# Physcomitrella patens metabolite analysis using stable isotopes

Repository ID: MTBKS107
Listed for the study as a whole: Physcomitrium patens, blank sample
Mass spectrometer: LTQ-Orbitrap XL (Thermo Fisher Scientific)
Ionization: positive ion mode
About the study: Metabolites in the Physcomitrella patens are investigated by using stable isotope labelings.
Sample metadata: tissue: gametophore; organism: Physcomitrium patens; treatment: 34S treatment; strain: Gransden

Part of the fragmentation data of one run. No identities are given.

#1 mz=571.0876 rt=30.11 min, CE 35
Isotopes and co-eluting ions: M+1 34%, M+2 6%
strong (>30%): 419.061 420.068
medium (5-30%): 393.146 394.075 421.155 436.168 437.224 530.181
weak (<5%): 287.208 288.116 395.199 435.298 544.183 554.058

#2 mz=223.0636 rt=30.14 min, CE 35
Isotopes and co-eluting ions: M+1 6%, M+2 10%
strong (>30%): 207.061
medium (5-30%): 208.135 209.073
weak (<5%): 183.040

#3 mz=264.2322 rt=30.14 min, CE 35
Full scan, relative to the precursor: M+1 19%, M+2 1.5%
strong (>30%): 219.255

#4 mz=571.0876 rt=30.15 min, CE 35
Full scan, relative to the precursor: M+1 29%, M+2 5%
strong (>30%): 419.086
medium (5-30%): 393.152 420.111 435.114
weak (<5%): 287.172 394.164 529.076 543.133

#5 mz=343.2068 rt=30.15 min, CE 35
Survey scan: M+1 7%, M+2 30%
strong (>30%): 325.197
medium (5-30%): 280.158 283.191 285.178 297.013 298.029 301.907 309.775
weak (<5%): 181.219 213.265 221.201 249.315 281.133 307.332 315.214 319.767 326.040 327.128 333.770

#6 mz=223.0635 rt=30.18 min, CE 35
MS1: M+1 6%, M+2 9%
strong (>30%): 207.103
medium (5-30%): 208.082 209.068

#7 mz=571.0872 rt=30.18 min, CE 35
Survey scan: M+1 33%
strong (>30%): 419.136
medium (5-30%): 393.105 420.120 435.167
weak (<5%): 287.109 394.148 529.162 543.134

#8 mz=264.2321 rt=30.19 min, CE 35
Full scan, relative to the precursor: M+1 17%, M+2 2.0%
strong (>30%): 219.188
medium (5-30%): 249.104

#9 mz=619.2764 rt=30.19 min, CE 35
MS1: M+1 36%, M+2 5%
strong (>30%): 456.242 591.316 601.213
medium (5-30%): 398.282 428.280 438.291 464.236 482.095 573.292
weak (<5%): 454.345 470.281 590.609

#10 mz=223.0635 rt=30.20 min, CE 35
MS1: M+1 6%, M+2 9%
strong (>30%): 208.106
medium (5-30%): 183.039 207.224 210.100

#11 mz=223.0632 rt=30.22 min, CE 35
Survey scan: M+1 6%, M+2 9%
strong (>30%): 207.118
medium (5-30%): 208.097 209.001
weak (<5%): 210.062

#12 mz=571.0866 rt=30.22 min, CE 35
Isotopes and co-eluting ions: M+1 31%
strong (>30%): 419.107
medium (5-30%): 393.108 394.197 420.120 435.204
weak (<5%): 287.217 437.164 529.117 543.102

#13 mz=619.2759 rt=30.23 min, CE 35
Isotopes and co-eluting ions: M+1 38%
strong (>30%): 456.189 591.194 601.200
medium (5-30%): 428.220 438.236 464.175 470.044 482.150 573.335
weak (<5%): 398.150 454.294

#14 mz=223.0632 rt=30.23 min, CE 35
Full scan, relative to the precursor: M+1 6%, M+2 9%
strong (>30%): 208.112
medium (5-30%): 183.027 207.079 210.031

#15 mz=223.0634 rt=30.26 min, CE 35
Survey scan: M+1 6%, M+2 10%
strong (>30%): 207.096
medium (5-30%): 208.107 209.065
weak (<5%): 183.015 210.111

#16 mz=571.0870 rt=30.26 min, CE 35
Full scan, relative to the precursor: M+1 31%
strong (>30%): 419.102
medium (5-30%): 393.102 420.110 435.044
weak (<5%): 287.282 394.201 529.095 543.163 553.101

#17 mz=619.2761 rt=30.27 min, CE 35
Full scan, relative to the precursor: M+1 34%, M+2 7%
strong (>30%): 456.295 591.336 601.343
medium (5-30%): 398.169 438.253 464.192 470.265 482.216 573.309 600.715
weak (<5%): 410.298 428.222 454.122

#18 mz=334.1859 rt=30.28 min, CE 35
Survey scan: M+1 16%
strong (>30%): 244.170 278.062
medium (5-30%): 313.180
weak (<5%): 321.831

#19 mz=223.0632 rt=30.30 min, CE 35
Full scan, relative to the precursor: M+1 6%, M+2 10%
strong (>30%): 207.101
medium (5-30%): 208.155 209.055

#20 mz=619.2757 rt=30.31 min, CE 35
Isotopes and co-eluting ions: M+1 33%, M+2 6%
strong (>30%): 591.235 601.188
medium (5-30%): 438.184 456.227 464.245 573.233
weak (<5%): 398.215 428.206 454.179 470.269 482.233 583.224

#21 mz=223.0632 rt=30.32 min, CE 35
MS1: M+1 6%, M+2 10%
strong (>30%): 208.065
medium (5-30%): 182.975 210.114

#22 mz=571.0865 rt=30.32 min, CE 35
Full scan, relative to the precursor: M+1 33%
strong (>30%): 419.123
medium (5-30%): 393.104 394.156 420.086 435.106
weak (<5%): 287.121 445.140 529.119 543.139 553.057

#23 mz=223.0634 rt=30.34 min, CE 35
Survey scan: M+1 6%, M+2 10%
strong (>30%): 207.082
medium (5-30%): 208.063 209.076
weak (<5%): 182.994 210.109

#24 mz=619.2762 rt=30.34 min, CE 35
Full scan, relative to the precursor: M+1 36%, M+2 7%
strong (>30%): 591.205 601.231
medium (5-30%): 438.176 456.270 464.260 573.338
weak (<5%): 398.300 428.234 470.200 482.126

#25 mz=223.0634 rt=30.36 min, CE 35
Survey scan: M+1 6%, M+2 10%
strong (>30%): 208.100
medium (5-30%): 182.954 207.197 209.985

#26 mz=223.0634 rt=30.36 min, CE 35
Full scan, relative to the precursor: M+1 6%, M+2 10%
strong (>30%): 209.074
medium (5-30%): 211.048
weak (<5%): 183.990 207.048

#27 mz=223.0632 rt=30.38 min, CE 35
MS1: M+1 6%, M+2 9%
strong (>30%): 207.091
medium (5-30%): 208.089 209.041

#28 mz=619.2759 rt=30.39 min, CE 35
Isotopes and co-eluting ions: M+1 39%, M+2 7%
strong (>30%): 601.177
medium (5-30%): 456.203 464.227 573.212 591.210
weak (<5%): 398.235 428.242 438.416 470.285 482.237 583.161

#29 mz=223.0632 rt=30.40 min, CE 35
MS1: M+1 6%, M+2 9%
strong (>30%): 208.126
medium (5-30%): 183.071 210.113

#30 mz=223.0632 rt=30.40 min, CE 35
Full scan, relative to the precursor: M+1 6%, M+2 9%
strong (>30%): 209.079
medium (5-30%): 211.020
weak (<5%): 184.099 207.138

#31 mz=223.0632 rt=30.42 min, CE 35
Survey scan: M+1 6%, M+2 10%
strong (>30%): 207.107
medium (5-30%): 208.086 209.013

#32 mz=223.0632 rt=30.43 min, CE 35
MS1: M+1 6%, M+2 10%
strong (>30%): 208.020
medium (5-30%): 182.970 210.020

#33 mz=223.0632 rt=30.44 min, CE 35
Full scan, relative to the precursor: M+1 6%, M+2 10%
strong (>30%): 209.033
medium (5-30%): 210.992
weak (<5%): 184.083 207.130

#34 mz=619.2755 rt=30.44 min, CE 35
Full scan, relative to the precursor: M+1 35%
strong (>30%): 601.229
medium (5-30%): 456.263 464.301 573.253 591.305
weak (<5%): 398.197 428.224 438.162 482.389

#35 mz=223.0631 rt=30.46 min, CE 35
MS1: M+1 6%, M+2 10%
strong (>30%): 207.046
medium (5-30%): 208.100 209.074
weak (<5%): 210.020

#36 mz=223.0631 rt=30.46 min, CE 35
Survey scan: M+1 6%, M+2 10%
strong (>30%): 208.091
medium (5-30%): 183.046 207.170 210.041

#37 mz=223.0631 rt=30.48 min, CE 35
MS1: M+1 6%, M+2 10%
strong (>30%): 209.017
medium (5-30%): 211.054
weak (<5%): 184.103 207.153

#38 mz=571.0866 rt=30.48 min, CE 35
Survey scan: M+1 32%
strong (>30%): 419.116
medium (5-30%): 393.100 420.205 435.071 445.043 553.003
weak (<5%): 287.049 394.178 446.253 511.155 529.183 543.168

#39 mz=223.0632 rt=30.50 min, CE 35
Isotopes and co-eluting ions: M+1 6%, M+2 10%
strong (>30%): 207.121
medium (5-30%): 208.082 209.042
weak (<5%): 210.058

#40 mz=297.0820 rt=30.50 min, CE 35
strong (>30%): 281.048

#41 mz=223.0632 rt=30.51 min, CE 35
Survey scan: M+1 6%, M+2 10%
strong (>30%): 208.075
medium (5-30%): 183.034 207.066 210.012

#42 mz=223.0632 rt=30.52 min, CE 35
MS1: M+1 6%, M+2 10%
strong (>30%): 209.063
medium (5-30%): 211.050
weak (<5%): 184.035

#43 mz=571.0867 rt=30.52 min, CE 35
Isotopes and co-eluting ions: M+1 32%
strong (>30%): 419.116 445.168
medium (5-30%): 287.178 393.140 420.159 446.115 553.106
weak (<5%): 286.204 435.149 525.218 529.117 543.248 554.127

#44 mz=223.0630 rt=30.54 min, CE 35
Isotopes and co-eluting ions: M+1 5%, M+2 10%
strong (>30%): 207.084
medium (5-30%): 208.098 209.022

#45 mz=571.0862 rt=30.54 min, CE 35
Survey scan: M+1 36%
strong (>30%): 419.102 445.138
medium (5-30%): 287.111 393.108 420.163 446.156 553.123 554.140
weak (<5%): 286.210 435.277 497.266 543.227

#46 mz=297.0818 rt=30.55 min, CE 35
strong (>30%): 281.016
weak (<5%): 279.140

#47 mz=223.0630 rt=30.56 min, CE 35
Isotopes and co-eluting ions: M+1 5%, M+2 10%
strong (>30%): 208.093
medium (5-30%): 182.988 207.251 210.063

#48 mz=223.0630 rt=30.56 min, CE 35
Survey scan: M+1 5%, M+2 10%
strong (>30%): 209.032
medium (5-30%): 211.006
weak (<5%): 184.073 207.153

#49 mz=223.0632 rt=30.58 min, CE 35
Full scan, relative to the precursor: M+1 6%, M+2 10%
strong (>30%): 207.073
medium (5-30%): 208.129 209.065
weak (<5%): 183.046

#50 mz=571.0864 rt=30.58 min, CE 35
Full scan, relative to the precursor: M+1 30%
strong (>30%): 419.147 445.139
medium (5-30%): 287.150 420.133 446.097 553.122 554.131
weak (<5%): 286.202 393.094 497.144 525.149

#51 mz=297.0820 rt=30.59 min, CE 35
strong (>30%): 281.070
weak (<5%): 279.271
